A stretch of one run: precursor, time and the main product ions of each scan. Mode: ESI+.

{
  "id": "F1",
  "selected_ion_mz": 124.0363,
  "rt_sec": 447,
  "peak_list": [[124.0360, 78], [83.0563, 100]]
}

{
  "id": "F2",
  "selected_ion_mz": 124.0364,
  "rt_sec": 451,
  "peak_list": [[124.0377, 100], [97.0078, 48]]
}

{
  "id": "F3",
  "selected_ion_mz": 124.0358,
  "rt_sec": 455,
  "peak_list": [[124.0361, 100], [99.0087, 27]]
}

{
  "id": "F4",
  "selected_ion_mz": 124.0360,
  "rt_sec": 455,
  "peak_list": [[124.0375, 100], [84.0431, 20]]
}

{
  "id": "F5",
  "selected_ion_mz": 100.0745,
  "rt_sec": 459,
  "peak_list": [[100.0753, 100], [98.0032, 10], [97.0071, 41], [88.9995, 6], [88.0034, 37]]
}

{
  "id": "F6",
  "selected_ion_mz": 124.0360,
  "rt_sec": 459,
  "peak_list": [[97.0103, 100]]
}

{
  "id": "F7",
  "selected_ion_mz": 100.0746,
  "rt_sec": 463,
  "peak_list": [[100.0739, 100], [97.0099, 11], [89.0008, 9], [88.0041, 10], [87.0073, 11], [76.9338, 9]]
}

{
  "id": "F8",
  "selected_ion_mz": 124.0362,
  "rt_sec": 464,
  "peak_list": [[124.0373, 100], [122.0246, 47], [83.0576, 80]]
}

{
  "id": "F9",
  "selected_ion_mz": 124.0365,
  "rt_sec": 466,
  "peak_list": [[124.0855, 100], [124.0392, 23]]
}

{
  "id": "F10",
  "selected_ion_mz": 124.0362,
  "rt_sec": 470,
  "peak_list": [[108.0817, 19], [83.0605, 100]]
}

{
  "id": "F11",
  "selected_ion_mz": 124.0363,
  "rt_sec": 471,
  "peak_list": [[124.0356, 100], [115.9632, 12], [106.0140, 28], [96.0440, 21], [84.0547, 21]]
}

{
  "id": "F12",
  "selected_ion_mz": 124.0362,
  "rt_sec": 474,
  "peak_list": [[124.0362, 100], [83.0627, 33]]
}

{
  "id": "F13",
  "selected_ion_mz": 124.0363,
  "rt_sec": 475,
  "peak_list": [[124.0378, 100], [97.0098, 27]]
}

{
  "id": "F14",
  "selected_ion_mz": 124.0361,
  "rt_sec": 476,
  "peak_list": [[124.0350, 100], [116.9558, 11]]
}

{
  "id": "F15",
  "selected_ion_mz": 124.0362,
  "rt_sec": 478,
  "peak_list": [[124.0385, 100], [83.0597, 26]]
}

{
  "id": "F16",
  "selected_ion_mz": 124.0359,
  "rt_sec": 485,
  "peak_list": [[124.0862, 100], [124.0357, 24], [123.0885, 12]]
}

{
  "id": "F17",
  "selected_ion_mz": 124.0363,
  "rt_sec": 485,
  "peak_list": [[124.0357, 100], [107.0586, 17], [97.0062, 25]]
}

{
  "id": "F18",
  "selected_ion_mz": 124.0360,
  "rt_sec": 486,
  "peak_list": [[124.0363, 100], [83.0554, 14]]
}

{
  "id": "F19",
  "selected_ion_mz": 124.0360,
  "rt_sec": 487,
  "peak_list": [[124.0361, 100], [106.0149, 23], [105.0717, 23], [96.0084, 16], [95.0835, 24], [83.0594, 17]]
}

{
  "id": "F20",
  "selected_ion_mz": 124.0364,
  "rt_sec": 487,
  "peak_list": [[124.0366, 100], [106.0161, 23], [83.0605, 34]]
}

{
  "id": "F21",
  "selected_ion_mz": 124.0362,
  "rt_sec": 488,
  "peak_list": [[124.0385, 74], [107.0592, 59], [83.0576, 100]]
}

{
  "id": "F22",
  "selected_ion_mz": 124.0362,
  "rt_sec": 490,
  "peak_list": [[124.0373, 100], [83.0609, 18], [83.0431, 19]]
}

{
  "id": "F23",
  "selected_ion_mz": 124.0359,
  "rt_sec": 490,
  "peak_list": [[124.0396, 100], [102.9592, 13]]
}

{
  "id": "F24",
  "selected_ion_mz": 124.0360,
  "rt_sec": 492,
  "peak_list": [[124.0348, 100], [114.9796, 18], [107.0596, 16], [102.9430, 21], [94.0257, 26], [88.0050, 25]]
}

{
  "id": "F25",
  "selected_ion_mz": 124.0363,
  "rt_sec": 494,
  "peak_list": [[124.4358, 5], [124.0862, 100], [124.0376, 17], [123.0911, 16]]
}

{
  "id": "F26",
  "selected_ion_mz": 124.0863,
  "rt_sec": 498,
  "peak_list": [[124.0857, 100], [83.0531, 5]]
}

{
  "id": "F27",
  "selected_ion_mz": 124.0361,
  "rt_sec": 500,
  "peak_list": [[124.0367, 100], [105.0701, 32]]
}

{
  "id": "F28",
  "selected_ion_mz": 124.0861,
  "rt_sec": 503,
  "peak_list": [[124.0863, 100], [83.0597, 3]]
}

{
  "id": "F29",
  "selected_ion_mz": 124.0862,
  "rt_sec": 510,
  "peak_list": [[124.0854, 100], [83.0585, 8]]
}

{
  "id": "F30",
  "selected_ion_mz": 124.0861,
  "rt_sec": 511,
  "peak_list": [[124.0859, 100], [83.0592, 10]]
}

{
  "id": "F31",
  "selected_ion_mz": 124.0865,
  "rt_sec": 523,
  "peak_list": [[124.0852, 100], [83.0591, 16]]
}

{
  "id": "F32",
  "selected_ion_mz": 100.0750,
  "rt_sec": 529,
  "peak_list": [[100.0748, 100], [88.5040, 4]]
}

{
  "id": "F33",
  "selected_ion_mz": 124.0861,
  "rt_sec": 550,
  "peak_list": [[124.0857, 100], [83.0618, 3]]
}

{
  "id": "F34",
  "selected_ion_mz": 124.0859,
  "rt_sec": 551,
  "peak_list": [[124.0853, 100], [83.0607, 4]]
}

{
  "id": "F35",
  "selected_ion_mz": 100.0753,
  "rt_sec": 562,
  "peak_list": [[100.0749, 100], [97.0068, 15]]
}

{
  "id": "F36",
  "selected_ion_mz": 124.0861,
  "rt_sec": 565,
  "peak_list": [[124.0859, 100], [95.0850, 1]]
}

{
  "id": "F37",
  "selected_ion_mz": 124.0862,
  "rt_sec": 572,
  "peak_list": [[124.0863, 100], [83.0611, 3]]
}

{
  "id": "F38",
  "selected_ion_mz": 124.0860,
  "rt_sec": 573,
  "peak_list": [[124.0862, 100], [83.0587, 10]]
}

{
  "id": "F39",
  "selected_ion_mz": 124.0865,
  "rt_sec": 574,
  "peak_list": [[124.0860, 100], [107.0645, 4]]
}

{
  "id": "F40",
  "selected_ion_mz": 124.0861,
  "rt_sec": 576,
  "peak_list": [[124.0868, 100], [83.0551, 4]]
}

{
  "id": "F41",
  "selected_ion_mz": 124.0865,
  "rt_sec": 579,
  "peak_list": [[124.0860, 100], [124.0367, 13], [123.0905, 8]]
}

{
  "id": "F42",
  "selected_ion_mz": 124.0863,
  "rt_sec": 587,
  "peak_list": [[124.0869, 100], [83.0597, 5]]
}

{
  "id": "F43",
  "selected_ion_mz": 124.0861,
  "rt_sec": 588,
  "peak_list": [[124.0865, 100], [83.0559, 3]]
}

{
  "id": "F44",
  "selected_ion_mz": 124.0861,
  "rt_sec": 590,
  "peak_list": [[124.0873, 100], [114.9796, 4]]
}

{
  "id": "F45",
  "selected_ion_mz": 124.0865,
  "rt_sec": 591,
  "peak_list": [[124.0864, 100], [124.0345, 20], [123.0833, 14]]
}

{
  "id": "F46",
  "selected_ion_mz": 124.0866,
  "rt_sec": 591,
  "peak_list": [[124.0857, 100], [124.0338, 23], [123.0923, 6]]
}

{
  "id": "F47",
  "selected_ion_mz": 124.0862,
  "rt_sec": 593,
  "peak_list": [[124.0862, 100], [97.0739, 4]]
}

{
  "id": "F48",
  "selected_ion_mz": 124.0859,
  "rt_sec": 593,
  "peak_list": [[124.0863, 100], [124.0346, 21], [123.9043, 3], [123.0899, 18]]
}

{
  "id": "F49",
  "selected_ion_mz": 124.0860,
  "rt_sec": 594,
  "peak_list": [[124.0864, 100], [83.0600, 5]]
}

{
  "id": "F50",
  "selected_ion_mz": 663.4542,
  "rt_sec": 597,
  "peak_list": [[663.4583, 61], [607.3904, 41], [551.3352, 36], [496.2710, 23], [495.2665, 60], [440.2050, 49], [439.2051, 100], [383.1401, 40], [327.0769, 30], [251.0485, 18]]
}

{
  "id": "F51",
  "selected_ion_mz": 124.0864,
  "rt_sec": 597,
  "peak_list": [[124.0856, 100], [83.0576, 8]]
}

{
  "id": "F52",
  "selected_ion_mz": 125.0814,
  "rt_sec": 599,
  "peak_list": [[107.0558, 78], [84.0549, 46], [83.0591, 100]]
}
